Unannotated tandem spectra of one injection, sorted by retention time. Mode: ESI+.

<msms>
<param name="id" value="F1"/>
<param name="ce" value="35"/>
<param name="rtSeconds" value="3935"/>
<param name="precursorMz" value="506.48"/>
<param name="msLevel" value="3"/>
<mz>164.8855 223.2255 279.7354 312.1655 424.3621 447.3360 448.3807 468.2910 489.2401</mz>
<intensity>5 3 4 14 10 100 98 9 10</intensity>
</msms>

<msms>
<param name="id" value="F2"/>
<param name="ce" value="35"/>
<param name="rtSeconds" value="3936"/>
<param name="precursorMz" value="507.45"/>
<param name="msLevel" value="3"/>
<mz>166.1620 172.9485 312.3518 324.4003 447.1814 448.2736 475.3730 476.3766 489.3221</mz>
<intensity>6 5 7 4 21 100 3 9 3</intensity>
</msms>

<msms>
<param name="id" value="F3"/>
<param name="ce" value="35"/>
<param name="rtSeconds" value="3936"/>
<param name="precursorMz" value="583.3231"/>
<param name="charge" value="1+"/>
<mz>269.0485 297.2405 299.1727 341.3130 539.5822 565.2646 566.2186</mz>
<intensity>2 26 4 37 3 100 3</intensity>
</msms>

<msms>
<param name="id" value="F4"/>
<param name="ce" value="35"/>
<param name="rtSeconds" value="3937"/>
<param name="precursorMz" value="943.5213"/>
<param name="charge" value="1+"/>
<mz>763.0754 779.0979 822.9596 875.5640</mz>
<intensity>13 66 25 100</intensity>
</msms>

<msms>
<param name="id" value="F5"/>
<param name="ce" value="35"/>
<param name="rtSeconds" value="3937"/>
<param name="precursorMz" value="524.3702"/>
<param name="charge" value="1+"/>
<mz>183.9811 335.2334 351.0898 406.1840 484.1470 493.3307 506.5023 507.4819</mz>
<intensity>21 3 2 3 2 2 100 79</intensity>
</msms>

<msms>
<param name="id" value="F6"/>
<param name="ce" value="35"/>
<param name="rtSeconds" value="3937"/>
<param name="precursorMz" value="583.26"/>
<mz>269.1782 297.1489 298.2835 299.1600 539.3367 564.6904 565.3338 566.3253</mz>
<intensity>3 43 2 6 3 10 100 2</intensity>
</msms>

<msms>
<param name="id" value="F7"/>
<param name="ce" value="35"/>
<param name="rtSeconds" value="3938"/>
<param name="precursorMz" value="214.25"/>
<mz>70.8995 126.0392 157.8519 160.9831 172.1359 172.8535 179.2051 183.0451 196.0777 197.0429</mz>
<intensity>13 17 25 16 18 25 41 22 100 87</intensity>
</msms>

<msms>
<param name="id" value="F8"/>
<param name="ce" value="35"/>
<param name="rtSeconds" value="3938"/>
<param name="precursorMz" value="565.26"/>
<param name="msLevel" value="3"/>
<mz>210.5781 341.3511 477.2054 492.0822 547.8906</mz>
<intensity>2 100 4 3 2</intensity>
</msms>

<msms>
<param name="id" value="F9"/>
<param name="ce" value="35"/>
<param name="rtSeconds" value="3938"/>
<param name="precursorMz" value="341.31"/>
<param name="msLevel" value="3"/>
<mz>111.0068 123.0300 130.8985 149.0545 153.0530 201.1532 247.4300 249.4388 285.4774 302.3193</mz>
<intensity>18 48 18 20 12 17 15 33 100 13</intensity>
</msms>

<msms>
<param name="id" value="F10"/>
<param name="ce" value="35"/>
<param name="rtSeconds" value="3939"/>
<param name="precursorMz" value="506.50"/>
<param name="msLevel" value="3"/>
<mz>163.9005 267.2405 268.2475 311.3577 312.4720 345.2162 447.3441 448.3889 475.2178 488.9835</mz>
<intensity>4 4 4 7 3 26 100 69 5 5</intensity>
</msms>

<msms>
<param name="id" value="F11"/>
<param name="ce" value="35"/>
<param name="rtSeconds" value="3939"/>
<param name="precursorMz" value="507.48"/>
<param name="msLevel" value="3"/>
<mz>163.0690 324.4656 325.9189 327.3462 447.8927 448.5031 465.4880 468.9610 489.6113 490.4702</mz>
<intensity>4 3 5 11 43 100 4 5 10 12</intensity>
</msms>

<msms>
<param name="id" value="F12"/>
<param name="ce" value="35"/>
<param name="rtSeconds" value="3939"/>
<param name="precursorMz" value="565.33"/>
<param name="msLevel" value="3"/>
<mz>341.3432 477.3545 478.3187 537.3908 547.1823 548.3648</mz>
<intensity>100 3 2 3 4 2</intensity>
</msms>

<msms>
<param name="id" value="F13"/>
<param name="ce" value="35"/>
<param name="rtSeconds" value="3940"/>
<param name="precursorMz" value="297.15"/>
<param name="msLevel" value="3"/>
<mz>182.2477 209.1404 237.1892 238.2096 251.2924 252.1258 255.1369 269.2109 270.1775 279.2083</mz>
<intensity>4 19 31 7 10 3 6 100 6 11</intensity>
</msms>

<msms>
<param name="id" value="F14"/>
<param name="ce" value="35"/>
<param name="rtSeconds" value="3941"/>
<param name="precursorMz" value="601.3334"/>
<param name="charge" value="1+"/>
<mz>421.1968 438.7914 446.2961 470.2085 546.0632 548.8293 559.3701 565.0547 583.3463 589.4570</mz>
<intensity>13 32 69 20 9 10 18 16 100 9</intensity>
</msms>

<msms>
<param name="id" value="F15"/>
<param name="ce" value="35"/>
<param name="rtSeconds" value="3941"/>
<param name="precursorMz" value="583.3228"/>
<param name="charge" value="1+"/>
<mz>269.1533 297.1984 298.1824 299.2409 341.4032 533.5013 555.3151 565.3508 566.3415</mz>
<intensity>3 41 3 4 35 3 2 100 5</intensity>
</msms>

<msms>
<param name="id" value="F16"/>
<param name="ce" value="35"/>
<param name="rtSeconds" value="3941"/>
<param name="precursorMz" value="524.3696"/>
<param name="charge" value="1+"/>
<mz>184.0858 506.5175</mz>
<intensity>15 100</intensity>
</msms>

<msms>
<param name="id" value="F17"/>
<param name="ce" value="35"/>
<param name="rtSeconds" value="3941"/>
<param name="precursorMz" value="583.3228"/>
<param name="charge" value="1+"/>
<mz>269.2625 297.1933 298.2814 341.3606 342.2394 521.7372 539.4904 565.3931 566.3033 570.1741</mz>
<intensity>7 52 13 13 27 8 7 30 100 12</intensity>
</msms>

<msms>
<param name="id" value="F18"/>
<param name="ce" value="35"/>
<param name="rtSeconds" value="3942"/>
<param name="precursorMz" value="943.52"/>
<mz>605.3100 763.6595 784.6942 788.3660 830.5140 881.6624 897.1595 916.6692 925.3456 926.5007</mz>
<intensity>34 50 38 31 40 100 52 28 74 33</intensity>
</msms>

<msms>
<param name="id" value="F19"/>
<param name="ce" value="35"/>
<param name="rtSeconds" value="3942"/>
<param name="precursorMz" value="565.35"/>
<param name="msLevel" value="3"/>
<mz>341.4223 547.2617</mz>
<intensity>100 6</intensity>
</msms>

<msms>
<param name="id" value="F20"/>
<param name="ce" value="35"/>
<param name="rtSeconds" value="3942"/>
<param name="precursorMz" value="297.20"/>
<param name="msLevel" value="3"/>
<mz>166.2496 204.2559 209.1268 237.2758 238.1122 251.3269 253.0268 269.2066 270.2287 279.2833</mz>
<intensity>4 4 28 42 14 9 3 100 15 24</intensity>
</msms>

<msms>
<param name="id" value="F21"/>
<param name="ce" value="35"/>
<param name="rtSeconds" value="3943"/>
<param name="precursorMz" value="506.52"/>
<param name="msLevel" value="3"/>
<mz>248.8765 311.4248 400.8787 447.3677 463.5032</mz>
<intensity>7 4 5 100 2</intensity>
</msms>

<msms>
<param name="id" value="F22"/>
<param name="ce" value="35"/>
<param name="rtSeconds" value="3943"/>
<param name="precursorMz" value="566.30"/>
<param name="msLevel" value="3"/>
<mz>300.4995 341.4191 342.3986 419.1865 425.5924 506.4813 507.2704 520.3514 548.4005 552.7088</mz>
<intensity>3 86 100 3 3 5 3 4 13 3</intensity>
</msms>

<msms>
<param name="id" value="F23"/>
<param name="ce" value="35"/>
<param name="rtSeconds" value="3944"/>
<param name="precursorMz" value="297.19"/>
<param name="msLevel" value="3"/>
<mz>194.0724 195.3615 209.1516 210.0652 237.1410 238.1658 251.0399 269.2201 270.3429 279.3034</mz>
<intensity>7 5 17 9 22 8 5 100 16 10</intensity>
</msms>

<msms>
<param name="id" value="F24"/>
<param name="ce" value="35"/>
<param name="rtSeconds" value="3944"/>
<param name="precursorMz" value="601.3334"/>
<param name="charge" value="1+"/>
<mz>240.1434 345.2499 349.3876 446.1874 487.4978 520.5015 565.3607 576.4437 582.3218 583.4026</mz>
<intensity>20 20 22 86 23 32 19 21 65 100</intensity>
</msms>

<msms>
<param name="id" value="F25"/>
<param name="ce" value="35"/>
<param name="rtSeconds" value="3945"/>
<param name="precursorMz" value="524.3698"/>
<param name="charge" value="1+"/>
<mz>184.0374 506.5001</mz>
<intensity>12 100</intensity>
</msms>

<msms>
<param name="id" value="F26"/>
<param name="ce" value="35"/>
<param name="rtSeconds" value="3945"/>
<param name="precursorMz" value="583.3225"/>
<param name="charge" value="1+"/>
<mz>297.1693 298.3099 299.2126 341.2575 342.3663 539.3185 556.5744 565.2982 566.3284 567.4670</mz>
<intensity>69 10 11 18 25 7 4 75 100 16</intensity>
</msms>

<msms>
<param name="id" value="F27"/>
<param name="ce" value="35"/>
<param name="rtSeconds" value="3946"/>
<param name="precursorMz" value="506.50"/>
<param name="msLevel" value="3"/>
<mz>207.0303 311.3983 447.3038 488.2135</mz>
<intensity>6 8 100 2</intensity>
</msms>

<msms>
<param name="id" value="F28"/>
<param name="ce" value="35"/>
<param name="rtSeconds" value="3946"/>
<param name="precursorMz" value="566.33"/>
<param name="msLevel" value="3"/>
<mz>341.6583 342.4946 477.6378 506.5275 524.2740 548.3146</mz>
<intensity>34 100 5 7 5 10</intensity>
</msms>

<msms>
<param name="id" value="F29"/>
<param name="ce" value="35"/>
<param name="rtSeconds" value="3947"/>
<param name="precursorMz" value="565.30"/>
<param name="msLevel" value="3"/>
<mz>194.5595 279.1687 341.3797 462.0754 503.2180 506.2877 507.4308 523.4406 537.5643 550.3506</mz>
<intensity>3 3 100 5 3 7 14 6 7 9</intensity>
</msms>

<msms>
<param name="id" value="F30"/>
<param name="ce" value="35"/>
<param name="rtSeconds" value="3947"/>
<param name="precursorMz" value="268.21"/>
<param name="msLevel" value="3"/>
<mz>212.0196 252.1946</mz>
<intensity>100 5</intensity>
</msms>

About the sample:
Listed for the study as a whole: food metagenome, blank sample
MS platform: LTQ-FT (Thermo Fisher Scientific)
Sample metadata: food: Pork sausage Vienna; organism: food metagenome
Dataset: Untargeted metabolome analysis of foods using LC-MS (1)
